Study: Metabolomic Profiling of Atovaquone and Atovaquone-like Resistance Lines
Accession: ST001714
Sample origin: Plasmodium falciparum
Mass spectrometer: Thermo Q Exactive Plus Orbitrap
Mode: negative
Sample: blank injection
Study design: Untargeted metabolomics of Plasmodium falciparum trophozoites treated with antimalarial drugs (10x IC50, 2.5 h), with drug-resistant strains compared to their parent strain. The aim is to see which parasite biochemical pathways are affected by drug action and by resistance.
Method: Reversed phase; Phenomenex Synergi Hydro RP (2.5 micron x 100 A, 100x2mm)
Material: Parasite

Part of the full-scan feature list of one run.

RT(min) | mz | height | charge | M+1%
1.37 | 339.061 | 4.5e5 | - | -
1.38 | 281.105 | 6.8e5 | 1 | 9
1.51 | 195.087 | 1.1e7 | 1 | 8
1.53 | 163.061 | 1.7e7 | 1 | 7
1.53 | 223.082 | 1.7e7 | 1 | 9
1.53 | 209.067 | 1.2e6 | 1 | 8
1.54 | 199.038 | 4.8e5 | 1 | 8
1.75 | 225.098 | 7.0e6 | 1 | 9
1.75 | 165.077 | 6.2e6 | 1 | 7
2.77 | 158.939 | 6.3e5 | - | -
2.97 | 116.929 | 3.0e6 | - | -
2.99 | 239.033 | 4.0e6 | 1 | 8
2.99 | 225.017 | 5.4e5 | 1 | 7
3.44 | 254.116 | 1.8e6 | 1 | 10
3.51 | 87.045 | 8.4e6 | - | -
3.51 | 213.054 | 1.5e6 | 1 | 8
3.87 | 254.116 | 8.0e5 | 1 | 10
4.31 | 96.970 | 6.9e5 | - | -
4.53 | 137.041 | 1.1e7 | 1 | 0
4.53 | 219.044 | 1.1e6 | - | -
4.53 | 297.070 | 4.8e5 | - | -
5.65 | 207.967 | 4.8e5 | - | -
5.94 | 249.978 | 1.3e6 | - | -
6.38 | 87.045 | 7.9e6 | 1 | 5
6.42 | 232.975 | 1.0e6 | 1 | 2
6.95 | 281.124 | 7.6e5 | 1 | 12
7.02 | 158.118 | 7.9e5 | 1 | 10
7.02 | 291.989 | 6.3e5 | 1 | 5
7.02 | 263.994 | 5.4e5 | 1 | 7
7.08 | 245.043 | 1.3e6 | 1 | 7
7.15 | 304.230 | 1.3e6 | 1 | 15
7.18 | 172.098 | 7.3e5 | 1 | 9
7.18 | 204.124 | 4.9e5 | 1 | 10
7.18 | 232.119 | 4.8e5 | 1 | 12
7.24 | 285.255 | 5.1e5 | 1 | 16
7.30 | 289.213 | 3.0e6 | 1 | 15
7.30 | 265.169 | 6.5e5 | 1 | 12
7.31 | 172.134 | 6.7e5 | 1 | 10
7.31 | 174.113 | 5.2e5 | 1 | 8
7.36 | 310.202 | 2.2e6 | 1 | 18
7.36 | 275.198 | 8.3e5 | 1 | 15
7.37 | 345.276 | 1.9e6 | 1 | 20
7.37 | 280.239 | 5.7e5 | 1 | 16
7.37 | 296.187 | 5.1e5 | 1 | 17
7.37 | 109.008 | 4.8e5 | 1 | 11
7.37 | 273.218 | 4.8e5 | 1 | 16
7.37 | 129.015 | 4.6e5 | - | -
7.38 | 331.260 | 8.1e5 | 1 | 16
7.38 | 85.008 | 4.5e5 | - | -
7.41 | 112.986 | 4.3e5 | - | -
7.42 | 155.011 | 8.9e5 | - | -
7.43 | 127.001 | 4.3e6 | - | -
7.45 | 96.970 | 2.2e6 | - | -
7.45 | 171.027 | 1.4e6 | 1 | 5
7.45 | 178.973 | 7.3e5 | - | -
7.46 | 185.043 | 2.3e6 | - | -
7.46 | 209.004 | 7.8e5 | 1 | 5
7.53 | 192.958 | 7.7e5 | 1 | 4
7.53 | 200.098 | 5.7e5 | 1 | 10
7.53 | 197.808 | 5.6e5 | - | -
7.53 | 216.093 | 5.3e5 | 1 | 10
7.53 | 134.895 | 4.6e5 | - | -
7.53 | 195.811 | 4.4e5 | - | -
7.54 | 116.972 | 1.6e6 | 1 | 2
7.54 | 92.928 | 8.7e5 | - | -
7.54 | 94.925 | 5.8e5 | - | -
7.54 | 211.074 | 4.4e5 | - | -
7.57 | 321.231 | 1.6e6 | 1 | 17
7.57 | 160.999 | 8.5e5 | 1 | 5
7.65 | 178.973 | 7.4e5 | - | -
7.68 | 253.030 | 4.6e5 | 1 | 8
7.69 | 171.027 | 3.0e6 | 1 | 5
7.69 | 215.054 | 4.4e5 | 1 | 8
7.70 | 89.024 | 6.6e6 | 1 | 3
7.70 | 157.012 | 5.9e5 | - | -
7.71 | 119.035 | 1.4e6 | 1 | 5
7.73 | 345.276 | 9.8e5 | - | -
7.79 | 199.038 | 9.3e7 | 1 | 5
7.79 | 281.041 | 6.4e6 | 1 | 7
7.79 | 399.083 | 1.6e6 | 1 | 8
7.79 | 227.030 | 1.2e6 | 1 | 5
7.79 | 325.067 | 8.4e5 | 1 | 9
7.79 | 267.025 | 7.3e5 | - | -
7.79 | 363.044 | 6.7e5 | 1 | 11
7.79 | 256.996 | 6.5e5 | 1 | 5
7.79 | 357.027 | 5.7e5 | 1 | 11
7.79 | 298.963 | 4.3e5 | 1 | 9
7.79 | 421.065 | 4.3e5 | 1 | 9
7.85 | 128.035 | 1.8e6 | 1 | 6
7.86 | 202.987 | 1.2e6 | 1 | 6
7.86 | 234.976 | 6.0e5 | - | -
7.86 | 229.069 | 4.4e5 | 1 | 10
7.86 | 149.043 | 4.3e5 | - | -
7.87 | 103.040 | 1.1e7 | - | -
7.91 | 185.043 | 4.7e6 | - | -
7.91 | 261.029 | 6.3e5 | - | -
7.96 | 121.029 | 1.5e6 | 1 | 8
7.96 | 145.087 | 4.3e5 | - | -
7.97 | 141.017 | 3.4e7 | 1 | 5
7.97 | 223.020 | 3.1e6 | - | -
7.97 | 159.103 | 1.4e6 | - | -
7.97 | 155.002 | 1.2e6 | - | -
7.97 | 209.004 | 8.9e5 | 1 | 7
7.97 | 104.043 | 4.9e5 | - | -
7.97 | 284.990 | 4.5e5 | - | -
7.98 | 305.023 | 7.3e5 | - | -
8.01 | 267.046 | 6.5e5 | - | -
8.28 | 194.095 | 6.6e5 | - | -
8.75 | 146.966 | 5.6e6 | - | -
8.75 | 124.984 | 1.2e6 | - | -
8.75 | 219.977 | 8.0e5 | 1 | 4
8.75 | 243.899 | 6.7e5 | - | -
8.77 | 143.991 | 3.7e6 | - | -
8.77 | 188.018 | 1.6e6 | 1 | 4
8.80 | 181.027 | 6.3e5 | 1 | 6
9.06 | 204.124 | 4.9e5 | - | -
9.09 | 211.010 | 5.3e5 | - | -
9.21 | 115.040 | 6.8e5 | - | -
9.37 | 130.944 | 6.0e5 | - | -
9.37 | 113.022 | 4.9e5 | - | -
9.37 | 204.124 | 4.5e5 | - | -
9.43 | 204.124 | 4.4e5 | - | -
9.48 | 158.119 | 2.7e6 | - | -
9.48 | 219.143 | 6.4e5 | - | -
9.48 | 181.009 | 6.4e5 | - | -
9.48 | 204.124 | 4.6e5 | - | -
9.48 | 99.006 | 4.4e5 | - | -
10.39 | 276.199 | 5.9e5 | - | -
10.41 | 214.181 | 2.0e7 | 1 | 13
10.48 | 296.184 | 2.0e6 | - | -
10.48 | 310.169 | 4.6e5 | 1 | 12
11.05 | 171.066 | 1.1e6 | 1 | 8
11.08 | 117.056 | 1.2e6 | - | -
11.11 | 373.307 | 8.6e5 | 1 | 22
11.11 | 114.092 | 6.8e5 | - | -
11.11 | 115.921 | 6.4e5 | - | -
11.11 | 130.944 | 6.1e5 | - | -
11.15 | 141.056 | 4.6e5 | - | -
11.18 | 341.318 | 5.3e5 | 1 | 21
11.21 | 289.213 | 6.6e5 | - | -
11.22 | 117.019 | 3.1e6 | 1 | 5
11.22 | 210.150 | 8.5e5 | 1 | 13
11.22 | 206.119 | 5.5e5 | 1 | 13
11.23 | 384.149 | 5.2e5 | 1 | 12
11.26 | 381.010 | 4.3e5 | 1 | 12
11.27 | 299.006 | 2.4e6 | 1 | 10
11.27 | 129.056 | 1.0e6 | 1 | 6
11.28 | 217.003 | 1.8e7 | 1 | 7
11.28 | 202.988 | 1.7e6 | 1 | 5
11.28 | 372.171 | 9.6e5 | 1 | 16
11.28 | 374.993 | 7.8e5 | 1 | 11
11.28 | 284.991 | 4.6e5 | 1 | 8
11.29 | 234.976 | 1.1e6 | 1 | 7
11.36 | 159.066 | 4.3e5 | 1 | 8
11.38 | 361.046 | 4.5e5 | 1 | 11
11.47 | 245.034 | 2.5e6 | - | -
11.47 | 233.103 | 1.2e6 | - | -
11.47 | 327.038 | 7.3e5 | 1 | 11
11.53 | 273.066 | 6.2e5 | 1 | 12
11.89 | 183.027 | 5.1e5 | 1 | 6
12.04 | 131.035 | 6.8e5 | - | -
12.08 | 218.140 | 6.6e6 | 1 | 11
12.08 | 169.048 | 5.9e6 | 1 | 7
12.08 | 246.171 | 1.5e6 | 1 | 14
12.08 | 197.080 | 1.2e6 | 1 | 10
12.08 | 114.092 | 6.7e5 | - | -
12.16 | 229.192 | 4.6e5 | - | -
12.17 | 251.051 | 7.2e5 | - | -
12.24 | 172.098 | 1.7e6 | 1 | 9
12.35 | 200.166 | 1.7e6 | 1 | 12
12.39 | 191.093 | 8.0e5 | 1 | 8
12.50 | 187.061 | 1.2e6 | - | -
12.60 | 145.051 | 1.7e6 | 1 | 7
12.64 | 233.103 | 1.3e6 | 1 | 12
12.65 | 147.066 | 4.5e5 | 1 | 8
12.77 | 117.056 | 1.2e6 | 1 | 6
12.81 | 159.066 | 7.6e5 | 1 | 8
12.82 | 227.090 | 5.1e5 | 1 | 12
12.83 | 145.087 | 5.5e6 | 1 | 8
12.84 | 258.207 | 1.5e6 | 1 | 15
12.88 | 112.986 | 1.8e6 | 1 | 2
12.94 | 150.056 | 6.7e5 | - | -
12.98 | 129.019 | 3.6e6 | 1 | 5
12.98 | 154.087 | 8.5e5 | 1 | 9
12.99 | 185.082 | 5.7e5 | 1 | 10
13.03 | 228.197 | 4.0e6 | 1 | 14
13.03 | 244.155 | 4.7e5 | 1 | 14
13.11 | 191.093 | 3.6e6 | 1 | 9
13.11 | 161.082 | 1.3e6 | 1 | 9
13.18 | 171.066 | 5.0e5 | 1 | 9
13.19 | 242.213 | 4.6e5 | 1 | 15
13.20 | 274.166 | 7.6e5 | 1 | 16
13.31 | 230.176 | 2.1e6 | 1 | 13
13.33 | 143.071 | 1.3e6 | 1 | 7
13.36 | 271.119 | 2.5e6 | 1 | 15
13.43 | 357.156 | 4.0e6 | 1 | 18
13.43 | 232.155 | 6.0e5 | - | -
13.43 | 333.111 | 5.8e5 | 1 | 16
13.44 | 297.134 | 7.1e6 | 1 | 16
13.44 | 343.140 | 4.3e5 | 1 | 16
